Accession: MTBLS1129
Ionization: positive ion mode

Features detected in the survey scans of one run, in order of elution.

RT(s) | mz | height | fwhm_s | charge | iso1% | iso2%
344 | 306.298 | 3.6e3 | 3 | 1 | 22 | -
346 | 358.169 | 6.6e3 | 3 | - | - | -
346 | 445.339 | 5.3e3 | 4 | 1 | 31 | -
346 | 363.148 | 4.8e3 | 3 | 1 | 16 | -
346 | 245.615 | 4.1e3 | 2 | - | - | -
346 | 416.338 | 1.6e4 | 3 | 1 | 23 | -
346 | 490.225 | 4.0e3 | 3 | - | - | -
346 | 474.257 | 3.6e3 | 3 | - | - | -
346 | 447.181 | 3.5e3 | 3 | - | - | -
347 | 374.316 | 1.2e4 | 3 | 1 | 25 | -
347 | 396.299 | 3.4e3 | 3 | 1 | 31 | -
348 | 516.307 | 2.1e4 | 3 | 1 | 21 | -
348 | 578.277 | 1.3e4 | 4 | 1 | 27 | 7
348 | 494.554 | 6.8e3 | 2 | - | - | -
348 | 595.267 | 4.1e3 | 4 | 1 | 32 | -
348 | 275.644 | 3.7e3 | 3 | - | - | -
348 | 258.650 | 3.5e3 | 2 | 1 | 20 | -
348 | 242.282 | 8.3e3 | 4 | - | - | -
348 | 308.615 | 6.8e3 | 4 | 2 | 32 | -
348 | 258.653 | 3.3e3 | 3 | - | - | -
349 | 398.317 | 5.7e3 | 3 | 1 | 32 | -
350 | 255.193 | 2.2e4 | 3 | - | - | -
350 | 482.324 | 3.5e3 | 4 | 1 | 24 | -
350 | 258.278 | 1.3e4 | 3 | 1 | 17 | -
350 | 304.300 | 8.5e3 | 3 | 1 | 24 | -
351 | 277.236 | 7.6e3 | 3 | - | - | -
351 | 322.294 | 3.7e3 | 2 | - | - | -
351 | 256.958 | 3.2e3 | 4 | - | - | -
351 | 256.954 | 3.3e3 | 4 | - | - | -
351 | 321.264 | 2.2e4 | 3 | - | - | -
351 | 659.248 | 4.1e3 | 4 | 1 | 34 | -
351 | 217.104 | 3.2e3 | 9 | - | - | -
352 | 344.246 | 6.2e3 | 4 | 1 | 15 | -
352 | 325.197 | 4.3e3 | 3 | - | - | -
352 | 511.158 | 1.4e4 | 4 | 1 | 24 | 5
352 | 527.131 | 8.0e3 | 4 | 1 | 27 | 11
352 | 256.299 | 4.6e3 | 3 | - | - | -
352 | 385.273 | 3.3e3 | 3 | 1 | 33 | 77
353 | 478.293 | 1.3e4 | 3 | 1 | 23 | 6
353 | 337.270 | 6.3e3 | 4 | - | - | -
353 | 282.907 | 4.3e3 | 12 | - | - | -
353 | 284.295 | 9.2e3 | 3 | - | - | -
354 | 415.353 | 1.7e4 | 3 | 1 | 23 | -
354 | 497.197 | 4.3e3 | 3 | 1 | 21 | -
354 | 270.625 | 3.6e3 | 2 | - | - | -
354 | 542.319 | 1.1e4 | 3 | 1 | 30 | -
354 | 524.273 | 3.7e3 | 3 | 1 | 27 | -
354 | 225.911 | 3.2e3 | 3 | - | - | -
355 | 279.647 | 2.0e4 | 3 | 2 | 32 | -
355 | 321.622 | 3.8e3 | 3 | - | - | -
355 | 424.333 | 5.8e3 | 3 | 1 | 28 | -
355 | 291.646 | 1.4e4 | 3 | 2 | 32 | -
355 | 566.323 | 6.4e3 | 3 | 1 | 28 | -
356 | 291.196 | 5.1e3 | 3 | - | - | -
356 | 628.290 | 3.5e3 | 4 | 1 | 33 | -
356 | 282.903 | 4.3e3 | 3 | - | - | -
357 | 442.353 | 1.1e4 | 4 | 1 | 28 | 9
357 | 231.910 | 4.5e3 | 2 | - | - | -
357 | 260.641 | 7.8e3 | 3 | - | - | -
357 | 260.638 | 6.9e3 | 3 | - | - | -
358 | 579.292 | 1.3e4 | 3 | 1 | 27 | -
358 | 503.185 | 8.0e3 | 3 | - | - | -
358 | 619.279 | 7.9e3 | 4 | 1 | 29 | -
358 | 521.196 | 4.8e3 | 4 | - | - | -
358 | 561.282 | 4.0e3 | 3 | - | - | -
358 | 635.251 | 1.1e4 | 3 | 1 | 30 | -
358 | 570.281 | 1.0e4 | 5 | 1 | 28 | -
358 | 564.242 | 3.9e3 | 3 | 1 | 29 | -
358 | 318.130 | 3.4e3 | 5 | 2 | 37 | -
358 | 548.273 | 5.6e3 | 3 | 1 | 29 | -
359 | 522.282 | 8.9e3 | 2 | 1 | 22 | -
359 | 303.648 | 2.2e4 | 4 | 2 | 31 | -
359 | 349.101 | 7.6e3 | 4 | 2 | 36 | -
359 | 304.147 | 7.4e3 | 4 | 2 | 22 | -
359 | 652.291 | 4.1e3 | 4 | 1 | 36 | -
359 | 361.274 | 2.0e4 | 4 | 1 | 21 | -
359 | 270.622 | 1.0e4 | 3 | - | - | -
359 | 546.281 | 9.0e3 | 2 | - | - | -
359 | 585.279 | 4.8e3 | 2 | 1 | 29 | -
360 | 330.128 | 1.8e4 | 4 | 2 | 33 | -
360 | 524.274 | 1.6e4 | 4 | - | - | -
360 | 473.197 | 1.4e4 | 3 | 1 | 20 | -
360 | 337.274 | 1.3e4 | 5 | 1 | 24 | -
360 | 500.275 | 1.2e4 | 3 | 1 | 26 | -
360 | 540.240 | 1.2e4 | 3 | - | - | -
360 | 258.623 | 1.0e4 | 3 | - | - | -
360 | 516.239 | 9.7e3 | 3 | 1 | 24 | -
360 | 460.281 | 6.7e3 | 2 | - | - | -
360 | 484.283 | 6.2e3 | 3 | - | - | -
360 | 455.186 | 4.2e3 | 4 | 1 | 26 | -
360 | 258.130 | 3.5e3 | 9 | - | - | -
360 | 479.185 | 2.3e4 | 3 | 1 | 20 | -
360 | 497.197 | 1.5e4 | 3 | 1 | 19 | -
360 | 502.522 | 3.8e3 | 2 | - | - | -
360 | 530.791 | 3.8e3 | 3 | - | - | -
361 | 298.045 | 2.5e4 | 1 | - | - | -
361 | 318.880 | 9.4e3 | 1 | - | - | -
361 | 319.194 | 5.8e3 | 4 | - | - | -
361 | 605.803 | 4.5e3 | 1 | 2 | 94 | -
361 | 483.248 | 1.6e4 | 3 | - | - | -
361 | 542.558 | 1.5e4 | 2 | - | - | -
361 | 582.296 | 1.1e4 | 3 | 1 | 22 | -
361 | 279.092 | 9.5e3 | 41 | - | - | -
361 | 645.282 | 8.3e3 | 4 | 1 | 24 | -
361 | 507.248 | 6.7e3 | 3 | - | - | -
361 | 563.313 | 6.1e3 | 2 | 2 | 58 | -
361 | 589.796 | 5.7e3 | 3 | 1 | 24 | -
361 | 651.297 | 5.0e3 | 3 | - | - | -
361 | 177.957 | 3.9e3 | 5 | - | - | -
361 | 550.345 | 3.5e3 | 2 | - | - | -
361 | 518.292 | 3.4e3 | 3 | 2 | 65 | -
361 | 601.788 | 3.2e3 | 3 | - | - | -
361 | 459.355 | 2.4e4 | 3 | - | - | -
361 | 321.624 | 2.1e4 | 4 | 2 | 35 | -
361 | 558.293 | 2.0e4 | 3 | 1 | 23 | -
361 | 621.287 | 1.9e4 | 3 | 1 | 22 | -
361 | 551.311 | 1.8e4 | 3 | 2 | 57 | -
361 | 539.313 | 1.8e4 | 3 | 2 | 59 | -
361 | 457.397 | 1.7e4 | 3 | 1 | 25 | -
361 | 627.294 | 1.3e4 | 4 | - | - | -
361 | 333.623 | 9.9e3 | 4 | 2 | 41 | -
361 | 520.871 | 8.1e3 | 2 | - | - | -
361 | 325.635 | 4.4e3 | 4 | 2 | 38 | -
361 | 284.157 | 4.2e3 | 3 | 2 | 49 | -
361 | 177.954 | 4.2e3 | 11 | - | - | -
361 | 437.374 | 3.9e3 | 3 | 1 | 29 | -
361 | 272.656 | 3.8e3 | 4 | - | - | -
361 | 619.266 | 3.5e3 | 2 | - | - | -
361 | 626.275 | 3.4e3 | 4 | - | - | -
361 | 612.315 | 3.3e3 | 4 | 1 | 37 | -
361 | 281.642 | 3.2e3 | 3 | - | - | -
361 | 350.313 | 3.2e3 | 4 | - | - | -
362 | 271.660 | 1.8e4 | 4 | 2 | 39 | -
362 | 313.634 | 8.2e3 | 4 | 2 | 45 | -
362 | 327.077 | 3.6e3 | 4 | - | - | -
362 | 588.312 | 6.8e3 | 4 | 1 | 33 | -
362 | 314.305 | 3.7e3 | 4 | - | - | -
363 | 436.283 | 3.2e3 | 5 | - | - | -
363 | 570.354 | 3.8e3 | 3 | - | - | -
364 | 472.343 | 6.9e3 | 3 | 1 | 27 | -
364 | 81.521 | 1.8e4 | 148 | - | - | -
364 | 215.092 | 4.7e3 | 69 | - | - | -
365 | 257.975 | 3.5e3 | 17 | - | - | -
365 | 256.954 | 3.2e3 | 10 | - | - | -
365 | 255.942 | 1.3e4 | 16 | - | - | -
365 | 231.907 | 4.9e3 | 20 | - | - | -
365 | 468.367 | 3.9e3 | 3 | 1 | 28 | -
365 | 229.142 | 3.2e3 | 4 | - | - | -
366 | 272.933 | 7.7e3 | 16 | - | - | -
366 | 229.139 | 3.4e3 | 7 | - | - | -
366 | 330.336 | 1.0e4 | 3 | - | - | -
366 | 466.291 | 4.1e3 | 3 | - | - | -
367 | 386.325 | 3.9e3 | 3 | 1 | 36 | -
367 | 82.015 | 3.6e3 | 17 | - | - | -
367 | 235.169 | 2.0e4 | 3 | 1 | 15 | -
367 | 435.286 | 3.3e3 | 33 | - | - | -
368 | 273.646 | 4.8e3 | 3 | - | - | -
368 | 528.307 | 1.7e4 | 3 | 1 | 24 | 19
368 | 363.289 | 3.5e3 | 4 | - | - | -
368 | 508.339 | 2.4e4 | 4 | 1 | 23 | 4
369 | 454.291 | 1.3e4 | 3 | 1 | 23 | -
369 | 572.299 | 4.7e3 | 4 | 1 | 26 | -
369 | 454.295 | 1.3e4 | 2 | 1 | 22 | -
369 | 546.356 | 1.1e4 | 3 | 1 | 26 | -
369 | 313.273 | 9.8e3 | 4 | 1 | 23 | -
369 | 304.654 | 9.1e3 | 3 | 2 | 39 | -
369 | 376.331 | 8.4e3 | 4 | 1 | 26 | -
369 | 225.911 | 3.4e3 | 3 | 1 | 23 | -
370 | 592.336 | 4.8e3 | 3 | 1 | 35 | -
370 | 279.233 | 2.4e4 | 3 | 1 | 19 | -
370 | 268.301 | 1.3e4 | 3 | - | - | -
370 | 462.296 | 6.9e3 | 3 | 1 | 24 | -
370 | 301.075 | 3.5e3 | 47 | - | - | -
370 | 177.957 | 3.2e3 | 5 | - | - | -
370 | 286.310 | 2.5e4 | 3 | 1 | 19 | -
370 | 276.650 | 7.1e3 | 3 | 2 | 25 | -
370 | 240.099 | 5.7e3 | 4 | - | - | -
370 | 534.296 | 5.2e3 | 3 | 1 | 29 | -
370 | 287.312 | 4.5e3 | 3 | - | - | -
370 | 564.313 | 4.4e3 | 3 | 1 | 34 | 31
370 | 459.247 | 3.5e3 | 3 | - | - | -
370 | 309.624 | 1.4e4 | 3 | 2 | 28 | -
370 | 184.072 | 1.4e4 | 3 | - | - | -
370 | 597.281 | 9.0e3 | 3 | 1 | 30 | -
370 | 301.635 | 5.3e3 | 3 | 2 | 39 | -
370 | 336.219 | 4.6e3 | 3 | - | - | -
371 | 340.321 | 5.7e3 | 5 | - | - | -
371 | 515.315 | 4.4e3 | 3 | 2 | 64 | -
372 | 282.907 | 4.0e3 | 10 | - | - | -
372 | 217.101 | 3.5e3 | 2 | - | - | -
373 | 255.945 | 1.2e4 | 5 | 1 | 22 | -
373 | 426.347 | 6.8e3 | 3 | 1 | 33 | -
373 | 474.355 | 4.5e3 | 3 | 1 | 29 | -
373 | 133.063 | 3.2e3 | 62 | - | - | -
373 | 474.360 | 4.0e3 | 3 | - | - | -
374 | 840.565 | 7.6e3 | 3 | 1 | 48 | 13
374 | 370.355 | 3.5e3 | 59 | - | - | -
374 | 303.231 | 1.4e4 | 4 | 1 | 18 | -
374 | 332.330 | 5.6e3 | 3 | - | - | -
374 | 225.911 | 3.8e3 | 4 | - | - | -
374 | 758.567 | 3.3e3 | 97 | - | - | -
375 | 504.307 | 2.1e4 | 3 | 1 | 22 | -
375 | 282.903 | 3.8e3 | 5 | - | - | -
375 | 801.495 | 4.3e3 | 3 | 1 | 42 | -
375 | 499.215 | 3.2e3 | 4 | - | - | -
375 | 548.295 | 9.1e3 | 4 | 1 | 25 | -
375 | 630.304 | 6.1e3 | 3 | 1 | 33 | -
376 | 292.655 | 2.5e4 | 3 | 2 | 30 | -
376 | 757.468 | 1.3e4 | 4 | 1 | 39 | -
376 | 363.288 | 5.6e3 | 4 | 1 | 23 | -
376 | 334.629 | 4.1e3 | 3 | - | - | -
376 | 169.046 | 3.2e3 | 2 | - | - | -
376 | 605.306 | 1.1e4 | 3 | - | - | -
376 | 661.264 | 6.4e3 | 3 | 1 | 31 | -
376 | 645.297 | 5.2e3 | 3 | 1 | 35 | 53
376 | 375.201 | 4.2e3 | 3 | - | - | -
376 | 297.260 | 4.2e3 | 2 | - | - | -
376 | 336.310 | 1.5e4 | 2 | 1 | 18 | -
376 | 151.096 | 1.1e4 | 3 | - | - | -
376 | 329.209 | 8.3e3 | 3 | - | - | -
376 | 380.339 | 6.0e3 | 3 | 1 | 26 | -
376 | 538.246 | 5.9e3 | 2 | - | - | -
376 | 365.135 | 4.9e3 | 3 | 1 | 25 | -
376 | 729.418 | 3.7e3 | 4 | - | - | -
376 | 316.231 | 3.6e3 | 4 | - | - | -
376 | 401.287 | 3.5e3 | 4 | - | - | -
377 | 492.240 | 2.5e4 | 3 | 1 | 19 | -
377 | 568.336 | 2.2e4 | 3 | 1 | 22 | -
377 | 454.512 | 1.4e4 | 2 | - | - | -
377 | 449.196 | 1.3e4 | 3 | 1 | 18 | -
377 | 255.628 | 6.6e3 | 3 | - | - | -
377 | 380.333 | 6.2e3 | 3 | 1 | 25 | -
377 | 691.464 | 4.7e3 | 3 | 1 | 48 | -
377 | 490.224 | 4.7e3 | 3 | - | - | -
377 | 375.206 | 4.6e3 | 5 | - | - | -
377 | 611.250 | 4.6e3 | 3 | 1 | 29 | -
377 | 352.308 | 3.9e3 | 3 | 1 | 31 | -
377 | 555.291 | 5.5e3 | 8 | 1 | 26 | -
377 | 647.434 | 8.0e3 | 4 | - | - | -
377 | 540.317 | 6.2e3 | 3 | 2 | 43 | -
378 | 513.264 | 6.7e3 | 3 | 2 | 48 | -
378 | 390.338 | 6.5e3 | 4 | - | - | -
378 | 486.299 | 5.9e3 | 3 | 2 | 67 | -
378 | 664.725 | 4.0e3 | 3 | - | - | -
378 | 259.143 | 3.4e3 | 3 | - | - | -
378 | 987.569 | 1.1e4 | 2 | 1 | 49 | -
378 | 685.390 | 5.5e3 | 4 | 1 | 32 | -
378 | 280.170 | 2.4e4 | 4 | - | - | -
378 | 310.125 | 1.6e4 | 5 | 2 | 34 | -
378 | 289.177 | 1.5e4 | 5 | 2 | 45 | -
378 | 177.957 | 1.1e4 | 5 | - | - | -
378 | 374.188 | 7.9e3 | 4 | 2 | 46 | -
378 | 595.259 | 7.8e3 | 4 | 1 | 28 | -
378 | 342.333 | 6.2e3 | 4 | 1 | 25 | -
378 | 564.771 | 4.4e3 | 4 | - | - | -
378 | 291.618 | 3.6e3 | 4 | - | - | -
379 | 524.297 | 2.3e4 | 3 | 1 | 39 | -
379 | 356.526 | 2.1e4 | 3 | 3 | 58 | -
379 | 754.987 | 1.7e4 | 3 | 2 | 93 | -
379 | 515.545 | 1.7e4 | 2 | - | - | -
379 | 267.943 | 1.5e4 | 3 | - | - | -
379 | 557.799 | 1.3e4 | 4 | 2 | 45 | -
379 | 269.643 | 1.3e4 | 4 | 2 | 27 | -
379 | 259.658 | 1.2e4 | 3 | 2 | 41 | -
379 | 565.784 | 1.0e4 | 4 | 1 | 19 | -
379 | 534.789 | 1.0e4 | 3 | 1 | 32 | 16
379 | 997.674 | 9.7e3 | 3 | 1 | 42 | 13
379 | 258.640 | 8.9e3 | 5 | - | - | -
379 | 557.289 | 8.3e3 | 4 | - | - | -
379 | 517.311 | 7.5e3 | 3 | 2 | 38 | -
379 | 297.147 | 7.3e3 | 4 | 2 | 32 | -
379 | 522.795 | 7.2e3 | 4 | 1 | 24 | -
379 | 277.665 | 6.8e3 | 5 | - | - | -
379 | 482.736 | 6.8e3 | 3 | 2 | 44 | -
379 | 543.274 | 6.0e3 | 3 | 2 | 58 | -
379 | 796.969 | 4.9e3 | 3 | - | - | -
379 | 485.774 | 3.9e3 | 3 | - | - | -
379 | 521.638 | 3.9e3 | 3 | 3 | 70 | -
379 | 290.176 | 3.7e3 | 4 | - | - | -
379 | 525.798 | 3.4e3 | 3 | - | - | -
379 | 926.517 | 3.4e3 | 3 | - | - | -
379 | 298.145 | 3.4e3 | 4 | - | - | -
379 | 771.969 | 3.3e3 | 3 | 2 | 89 | -
379 | 991.989 | 3.2e3 | 1 | - | - | -
379 | 159.945 | 3.2e3 | 4 | - | - | -
379 | 773.968 | 3.2e3 | 3 | 2 | 87 | -
379 | 450.357 | 2.0e4 | 3 | 1 | 26 | -
379 | 301.634 | 1.8e4 | 5 | 2 | 40 | -
379 | 797.477 | 1.4e4 | 3 | 2 | 84 | -
379 | 805.466 | 1.1e4 | 3 | 2 | 78 | -
379 | 318.118 | 8.0e3 | 5 | - | - | -
379 | 603.408 | 7.9e3 | 5 | - | - | -
379 | 503.348 | 7.8e3 | 4 | - | - | -
379 | 351.200 | 7.3e3 | 3 | 3 | 54 | -
379 | 524.801 | 7.0e3 | 3 | - | - | -
379 | 641.365 | 6.2e3 | 4 | 1 | 32 | -
379 | 570.266 | 4.5e3 | 3 | - | - | -
379 | 326.111 | 4.2e3 | 3 | - | - | -
379 | 336.219 | 3.7e3 | 3 | - | - | -
379 | 148.531 | 3.3e3 | 4 | - | - | -
379 | 518.732 | 2.4e4 | 4 | - | - | -
379 | 602.272 | 9.4e3 | 5 | - | - | -
379 | 603.413 | 8.9e3 | 3 | - | - | -
379 | 788.983 | 7.6e3 | 3 | 2 | 104 | -
379 | 620.690 | 6.5e3 | 3 | - | - | -
380 | 664.244 | 5.1e3 | 5 | - | - | -
380 | 502.347 | 1.9e4 | 5 | - | - | -
380 | 775.983 | 5.7e3 | 3 | 2 | 91 | -
380 | 475.215 | 5.5e3 | 4 | - | - | -
380 | 296.621 | 3.3e3 | 5 | - | - | -
380 | 528.320 | 2.1e4 | 3 | 2 | 46 | -
380 | 366.336 | 1.8e4 | 3 | 1 | 21 | -
380 | 318.618 | 9.3e3 | 3 | - | - | -
380 | 586.303 | 8.1e3 | 5 | - | - | -
380 | 665.258 | 5.5e3 | 5 | 1 | 33 | -
380 | 240.099 | 4.7e3 | 6 | - | - | -
380 | 521.329 | 4.5e3 | 5 | - | - | -
381 | 603.296 | 2.4e4 | 5 | 1 | 19 | -
381 | 559.383 | 1.3e4 | 4 | - | - | -
381 | 576.655 | 1.1e4 | 3 | - | - | -
381 | 619.262 | 4.2e3 | 5 | 1 | 42 | -
381 | 299.170 | 3.2e3 | 3 | 2 | 33 | -
381 | 618.246 | 5.3e3 | 5 | - | - | -
381 | 570.354 | 5.0e3 | 3 | 1 | 33 | -
381 | 522.589 | 4.9e3 | 2 | - | - | -
381 | 560.408 | 6.0e3 | 4 | 1 | 32 | -
381 | 532.619 | 1.2e4 | 3 | - | - | -
381 | 553.314 | 7.6e3 | 3 | - | - | -
381 | 560.413 | 6.5e3 | 3 | 1 | 30 | -
381 | 337.272 | 5.0e3 | 6 | 1 | 21 | -
381 | 299.166 | 3.6e3 | 3 | - | - | -
382 | 399.249 | 1.7e4 | 3 | - | - | -
382 | 516.385 | 9.3e3 | 3 | 1 | 25 | -
382 | 509.287 | 8.3e3 | 4 | 1 | 24 | -
382 | 488.583 | 7.0e3 | 3 | - | - | -
382 | 365.135 | 6.8e3 | 6 | 1 | 23 | -
382 | 473.266 | 5.0e3 | 3 | - | - | -
383 | 428.330 | 1.2e4 | 4 | - | - | -
383 | 465.259 | 6.7e3 | 4 | 1 | 24 | -
383 | 547.234 | 3.2e3 | 4 | - | - | -
383 | 400.546 | 2.5e4 | 3 | 1 | 4 | -
383 | 271.154 | 7.9e3 | 4 | 1 | 25 | -
383 | 435.307 | 6.1e3 | 3 | 2 | 55 | -
383 | 356.278 | 5.3e3 | 5 | 1 | 30 | -
383 | 315.179 | 4.6e3 | 5 | - | - | -
383 | 437.199 | 4.1e3 | 5 | - | - | -
383 | 377.209 | 3.3e3 | 4 | - | - | -
383 | 383.278 | 2.5e4 | 4 | - | - | -
383 | 272.933 | 6.1e3 | 7 | - | - | -
383 | 384.307 | 5.7e3 | 5 | - | - | -
383 | 405.466 | 4.3e3 | 3 | - | - | -
383 | 225.911 | 3.9e3 | 4 | - | - | -
383 | 227.127 | 3.2e3 | 5 | - | - | -
384 | 317.208 | 1.5e4 | 4 | 1 | 20 | -
384 | 255.942 | 1.1e4 | 7 | - | - | -
384 | 142.976 | 1.8e4 | 7 | - | - | -
384 | 408.293 | 9.7e3 | 3 | 1 | 28 | 10
384 | 128.019 | 8.2e3 | 8 | - | - | -
384 | 232.927 | 5.8e3 | 7 | - | - | -
384 | 303.231 | 5.6e3 | 4 | 1 | 24 | -
384 | 143.995 | 1.8e4 | 7 | - | - | -
384 | 184.002 | 8.0e3 | 4 | - | - | -
384 | 239.966 | 7.3e3 | 7 | 1 | 18 | -
384 | 112.977 | 7.3e3 | 10 | - | - | -
384 | 327.248 | 5.1e3 | 5 | 1 | 18 | -
384 | 430.275 | 4.6e3 | 3 | 1 | 25 | -
384 | 231.907 | 3.9e3 | 7 | - | - | -
384 | 160.987 | 3.7e3 | 6 | - | - | -
385 | 165.988 | 3.9e3 | 50 | - | - | -
385 | 282.903 | 3.5e3 | 5 | - | - | -
385 | 572.368 | 3.5e3 | 4 | - | - | -
386 | 316.230 | 5.2e3 | 4 | - | - | -
386 | 301.075 | 3.2e3 | 8 | - | - | -
386 | 301.609 | 7.1e3 | 3 | 2 | 34 | -
386 | 586.245 | 4.5e3 | 3 | - | - | -
386 | 581.252 | 4.2e3 | 2 | 1 | 25 | -
386 | 564.260 | 3.4e3 | 3 | 1 | 58 | -
386 | 480.705 | 1.4e4 | 2 | - | - | -
386 | 251.642 | 8.9e3 | 3 | 2 | 44 | -
386 | 536.228 | 6.5e3 | 3 | 1 | 31 | 45
386 | 308.293 | 6.5e3 | 3 | 1 | 24 | -
386 | 268.633 | 4.0e3 | 3 | - | - | -
386 | 258.130 | 3.3e3 | 5 | - | - | -
387 | 470.383 | 1.4e4 | 3 | - | - | -
387 | 498.229 | 1.0e4 | 4 | - | - | -
387 | 459.245 | 9.6e3 | 3 | - | - | -
387 | 284.330 | 9.2e3 | 2 | - | - | -
387 | 278.607 | 5.4e3 | 3 | - | - | -
387 | 539.276 | 6.9e3 | 3 | 2 | 56 | -
387 | 629.314 | 2.3e4 | 5 | 1 | 24 | -
387 | 644.262 | 5.6e3 | 5 | - | - | -
387 | 512.317 | 5.6e3 | 3 | 2 | 68 | -
387 | 645.278 | 4.5e3 | 5 | - | - | -
387 | 531.292 | 3.2e3 | 3 | 2 | 55 | -
388 | 322.630 | 2.5e4 | 5 | 2 | 33 | -
388 | 528.363 | 1.8e4 | 4 | 1 | 19 | -
388 | 623.297 | 1.8e4 | 5 | 1 | 25 | -
388 | 289.654 | 1.4e4 | 3 | 2 | 33 | -
388 | 544.757 | 1.1e4 | 3 | - | - | -
388 | 590.331 | 1.1e4 | 3 | 1 | 34 | 22
